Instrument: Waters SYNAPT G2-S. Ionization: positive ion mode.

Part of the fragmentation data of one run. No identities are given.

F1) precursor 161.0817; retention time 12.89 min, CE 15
- 107.050 [839]
- 123.066 [999]
- 135.094 [799]

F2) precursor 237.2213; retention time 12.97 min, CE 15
- 119.029 [260]
- 127.076 [297]
- 129.012 [480]
- 136.086 [610]
- 145.041 [454]
- 146.973 [739]
- 149.850 [285]
- 155.889 [415]
- 160.957 [260]
- 161.846 [260]
- 162.906 [282]
- 171.980 [285]
- 173.920 [272]
- 189.051 [597]
- 190.842 [389]
- 194.172 [260]
- 200.948 [285]
- 203.207 [324]
- 212.030 [311]
- 214.076 [260]
- 214.085 [333]
- 216.776 [285]
- 216.899 [999]
- 218.976 [311]
- 225.055 [260]
- 229.955 [272]
- 232.120 [506]
- 233.788 [402]

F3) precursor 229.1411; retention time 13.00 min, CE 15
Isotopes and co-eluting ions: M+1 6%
- 118.067 [620]
- 122.070 [303]
- 146.072 [484]
- 172.087 [394]
- 174.131 [300]
- 191.072 [424]
- 198.199 [212]
- 200.124 [379]
- 200.169 [424]
- 220.841 [394]
- 229.140 [999]

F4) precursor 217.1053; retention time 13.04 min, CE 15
- 110.957 [312]
- 124.964 [328]
- 128.854 [312]
- 130.064 [780]
- 131.058 [312]
- 135.066 [609]
- 146.088 [859]
- 149.026 [500]
- 155.899 [999]
- 160.837 [468]
- 163.166 [359]
- 164.140 [562]
- 164.943 [390]
- 170.213 [297]
- 174.786 [297]
- 179.065 [671]
- 189.983 [297]
- 194.940 [375]
- 196.849 [734]
- 201.190 [297]
- 202.008 [281]
- 202.205 [343]
- 205.163 [312]
- 208.839 [640]
- 211.067 [311]
- 212.840 [343]
- 214.197 [375]
- 215.083 [328]

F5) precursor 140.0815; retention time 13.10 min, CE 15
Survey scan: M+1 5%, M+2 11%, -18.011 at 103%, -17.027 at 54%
- 121.042 [999]
- 122.069 [782]

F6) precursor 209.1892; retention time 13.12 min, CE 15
- 101.965 [207]
- 113.056 [599]
- 134.073 [557]
- 137.084 [999]
- 151.073 [542]
- 170.094 [228]
- 171.068 [285]

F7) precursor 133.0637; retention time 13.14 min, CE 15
- 100.991 [431]
- 104.101 [377]
- 107.050 [999]
- 107.886 [340]
- 107.894 [340]
- 113.115 [545]
- 114.958 [447]
- 119.146 [340]
- 120.055 [340]
- 123.097 [568]
- 126.157 [522]

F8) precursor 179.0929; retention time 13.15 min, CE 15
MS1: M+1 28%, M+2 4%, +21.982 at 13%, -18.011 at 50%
- 108.004 [999]
- 135.088 [999]
- 148.011 [828]
- 159.855 [685]
- 163.056 [514]
- 165.980 [657]

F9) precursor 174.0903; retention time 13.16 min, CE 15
- 122.073 [557]
- 132.056 [304]
- 143.064 [999]
- 144.245 [391]
- 144.547 [391]

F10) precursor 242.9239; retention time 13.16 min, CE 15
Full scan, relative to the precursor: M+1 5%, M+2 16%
- 124.062 [513]
- 147.004 [594]
- 159.092 [513]
- 165.114 [891]
- 172.048 [405]
- 214.160 [378]
- 215.840 [999]

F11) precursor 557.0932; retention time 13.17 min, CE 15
- 119.998 [999]
- 136.085 [382]
- 197.158 [470]
- 292.709 [294]
- 317.045 [323]
- 424.485 [235]
- 433.323 [220]
- 470.664 [220]
- 509.564 [264]
- 524.081 [382]
- 536.953 [426]

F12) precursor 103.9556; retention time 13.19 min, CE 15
- 100.935 [901]
- 100.990 [999]
- 102.111 [976]
- 102.134 [901]

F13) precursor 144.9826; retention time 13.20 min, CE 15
- 134.157 [999]

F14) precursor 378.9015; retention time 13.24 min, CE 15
- 105.756 [620]
- 111.345 [318]
- 120.329 [212]
- 153.453 [409]
- 203.765 [288]
- 256.969 [999]
- 298.777 [288]
- 341.445 [424]

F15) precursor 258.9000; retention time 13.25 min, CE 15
- 132.891 [878]
- 176.612 [999]
- 202.072 [484]
- 222.675 [878]
- 229.180 [454]
- 247.316 [545]

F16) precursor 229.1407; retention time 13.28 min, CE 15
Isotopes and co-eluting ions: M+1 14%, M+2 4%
- 142.091 [624]
- 158.076 [624]
- 164.004 [687]
- 191.105 [437]
- 194.975 [999]
- 212.107 [593]
- 219.975 [843]

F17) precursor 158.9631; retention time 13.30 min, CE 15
- 120.056 [999]
- 121.067 [530]
- 136.907 [979]
- 143.070 [714]

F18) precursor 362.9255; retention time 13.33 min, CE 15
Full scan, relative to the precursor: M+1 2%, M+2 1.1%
- 100.105 [120]
- 104.974 [405]
- 116.909 [120]
- 129.040 [125]
- 157.104 [145]
- 160.042 [130]
- 162.973 [205]
- 173.031 [140]
- 189.058 [160]
- 197.888 [210]
- 200.787 [160]
- 203.943 [115]
- 223.000 [340]
- 229.010 [145]
- 249.941 [125]
- 258.996 [270]
- 259.084 [120]
- 265.869 [180]
- 267.921 [145]
- 273.264 [145]
- 284.985 [135]
- 322.756 [135]
- 324.261 [145]
- 336.836 [155]
- 339.732 [195]
- 341.924 [999]
- 343.408 [265]
- 358.290 [145]

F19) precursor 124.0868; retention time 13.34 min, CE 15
- 106.720 [999]

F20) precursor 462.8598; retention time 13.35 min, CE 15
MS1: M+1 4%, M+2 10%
- 106.952 [461]
- 151.100 [716]
- 159.076 [253]
- 184.087 [462]
- 202.947 [358]
- 216.834 [373]
- 232.087 [462]
- 242.099 [716]
- 260.297 [462]
- 283.026 [224]
- 283.835 [343]
- 308.104 [328]
- 312.108 [418]
- 317.111 [373]
- 348.688 [522]
- 385.457 [343]
- 403.785 [328]
- 412.219 [328]
- 418.015 [343]
- 419.140 [999]
- 425.313 [209]
- 435.903 [567]
- 454.162 [343]
- 454.189 [268]

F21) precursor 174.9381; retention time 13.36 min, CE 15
- 102.999 [383]
- 118.062 [765]
- 132.058 [340]
- 134.057 [446]
- 135.042 [571]
- 148.083 [999]

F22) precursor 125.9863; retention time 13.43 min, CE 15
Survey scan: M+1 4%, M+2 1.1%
- 102.410 [999]

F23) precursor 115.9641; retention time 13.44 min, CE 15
- 105.942 [999]

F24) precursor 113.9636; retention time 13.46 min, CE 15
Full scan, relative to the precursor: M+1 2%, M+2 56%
- 100.354 [274]
- 107.432 [999]
- 110.992 [372]

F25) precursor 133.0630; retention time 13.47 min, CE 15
- 100.956 [741]
- 102.952 [999]
- 104.956 [483]
- 126.961 [831]
- 131.046 [635]

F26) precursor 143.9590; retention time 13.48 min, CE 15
- 103.953 [421]
- 120.087 [999]

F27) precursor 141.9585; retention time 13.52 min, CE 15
- 100.956 [718]
- 101.075 [547]
- 121.073 [872]
- 121.916 [593]
- 125.871 [531]
- 132.939 [999]

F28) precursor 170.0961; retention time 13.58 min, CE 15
- 132.084 [999]
- 145.076 [717]
- 152.059 [384]

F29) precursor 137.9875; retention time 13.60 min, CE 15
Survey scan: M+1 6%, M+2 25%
- 102.965 [999]
- 106.848 [643]
- 112.154 [474]
- 121.074 [440]
- 122.909 [356]
- 124.898 [525]
- 132.947 [390]
- 134.078 [390]

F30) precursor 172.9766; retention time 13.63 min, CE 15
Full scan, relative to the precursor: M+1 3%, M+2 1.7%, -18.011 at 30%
- 131.074 [999]

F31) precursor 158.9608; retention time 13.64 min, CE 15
- 115.965 [999]
- 129.528 [937]

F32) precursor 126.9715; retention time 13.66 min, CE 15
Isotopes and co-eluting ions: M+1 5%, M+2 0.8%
- 103.991 [326]
- 107.354 [428]
- 108.422 [367]
- 108.657 [632]
- 112.931 [612]
- 119.422 [422]
- 123.953 [999]

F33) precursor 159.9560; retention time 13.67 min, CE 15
- 111.127 [999]

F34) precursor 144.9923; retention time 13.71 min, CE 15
- 144.100 [999]
- 144.363 [580]

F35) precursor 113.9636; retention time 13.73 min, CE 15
- 108.215 [593]
- 110.474 [500]
- 112.079 [999]

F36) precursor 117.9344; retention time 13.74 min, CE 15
- 118.082 [999]

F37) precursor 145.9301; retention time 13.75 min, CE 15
- 120.042 [999]

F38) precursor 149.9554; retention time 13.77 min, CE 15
- 108.081 [999]

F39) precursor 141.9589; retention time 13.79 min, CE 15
- 100.958 [105]
- 103.113 [93]
- 104.972 [999]
- 116.974 [116]
- 117.046 [502]
- 122.881 [83]
- 127.044 [138]

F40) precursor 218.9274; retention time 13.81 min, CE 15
- 105.071 [400]
- 116.059 [665]
- 130.075 [422]
- 134.007 [644]
- 138.959 [333]
- 139.959 [555]
- 139.967 [444]
- 146.072 [413]
- 159.104 [999]
- 168.978 [466]
- 180.075 [466]

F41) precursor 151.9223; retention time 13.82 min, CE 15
- 147.247 [999]

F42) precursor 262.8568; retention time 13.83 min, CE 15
- 115.053 [265]
- 116.910 [103]
- 125.962 [125]
- 132.902 [491]
- 133.909 [999]
- 133.916 [156]
- 134.923 [110]
- 136.969 [140]
- 149.906 [191]
- 151.917 [190]
- 151.922 [465]
- 156.885 [199]
- 168.917 [258]
- 171.929 [177]
- 178.907 [243]
- 219.802 [140]

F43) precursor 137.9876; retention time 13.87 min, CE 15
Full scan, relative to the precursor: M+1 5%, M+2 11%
- 104.977 [999]
- 121.067 [823]
- 131.937 [882]
- 133.929 [882]

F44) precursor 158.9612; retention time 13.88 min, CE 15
- 105.579 [608]
- 125.821 [683]
- 142.068 [652]
- 156.165 [898]
- 156.940 [999]

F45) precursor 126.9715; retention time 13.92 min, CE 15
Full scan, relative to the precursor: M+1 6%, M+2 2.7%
- 105.987 [999]
- 109.784 [466]
- 113.072 [533]
- 115.413 [533]
- 121.073 [633]

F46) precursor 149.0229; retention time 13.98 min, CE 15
- 105.069 [313]
- 106.944 [548]
- 110.071 [685]
- 123.884 [641]
- 133.859 [999]
- 138.078 [490]

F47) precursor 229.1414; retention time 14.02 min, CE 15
- 100.932 [542]
- 114.972 [322]
- 117.934 [999]
- 131.974 [406]
- 132.903 [914]
- 157.100 [355]
- 183.029 [336]
- 222.847 [288]

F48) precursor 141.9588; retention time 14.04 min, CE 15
- 102.917 [285]
- 112.989 [387]
- 115.002 [509]
- 119.024 [489]
- 131.140 [428]
- 135.945 [340]
- 137.939 [999]
- 138.871 [306]
- 139.042 [612]

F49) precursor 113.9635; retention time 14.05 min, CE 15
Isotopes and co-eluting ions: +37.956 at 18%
- 113.091 [999]

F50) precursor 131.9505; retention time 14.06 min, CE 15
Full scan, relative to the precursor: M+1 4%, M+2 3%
- 104.057 [340]
- 124.964 [999]

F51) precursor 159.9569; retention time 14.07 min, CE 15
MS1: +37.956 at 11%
- 104.007 [999]
